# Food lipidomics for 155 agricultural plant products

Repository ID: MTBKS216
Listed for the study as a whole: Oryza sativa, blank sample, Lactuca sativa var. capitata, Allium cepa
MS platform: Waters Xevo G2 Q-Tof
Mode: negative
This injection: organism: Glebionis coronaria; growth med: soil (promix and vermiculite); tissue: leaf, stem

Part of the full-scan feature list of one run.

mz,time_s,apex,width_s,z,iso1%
134.870,124,1.4e2,4,-,-
915.499,125,4.1e2,3,-,-
537.327,125,2.2e2,2,-,-
810.488,125,1.7e2,2,-,-
137.014,125,1.5e2,5,-,-
261.886,125,1.5e2,2,-,-
671.465,125,3.8e2,12,1,54
189.863,125,2.0e2,2,-,-
718.439,125,1.9e2,2,-,-
100.934,125,4.1e2,2,-,-
132.867,126,4.2e2,2,-,-
320.716,126,3.0e2,2,-,-
723.421,126,2.7e2,2,-,-
206.976,126,2.4e2,2,-,-
130.043,126,2.0e2,2,-,-
696.478,126,1.8e2,2,-,-
199.807,126,3.8e2,2,-,-
769.454,126,3.8e2,3,-,-
255.822,126,2.6e2,2,-,-
656.387,126,2.4e2,2,-,-
257.820,127,3.6e2,2,-,-
124.050,127,1.5e2,3,-,-
657.389,127,3.0e2,1,-,-
322.712,127,2.7e2,1,-,-
187.862,127,2.6e2,2,-,-
713.420,127,1.4e2,3,-,-
174.955,127,1.4e2,4,-,-
162.838,128,2.8e2,4,-,-
134.039,128,2.1e2,2,-,-
195.814,128,3.9e2,2,-,-
695.468,128,3.1e2,4,-,-
842.484,128,2.0e2,3,-,-
693.455,128,3.2e2,2,-,-
867.501,128,2.8e2,2,-,-
495.300,128,2.6e2,2,-,-
927.485,128,2.5e2,4,-,-
868.502,128,3.0e2,3,-,-
851.502,128,2.4e2,2,-,-
656.397,129,4.1e2,4,-,-
158.977,129,3.1e2,3,-,-
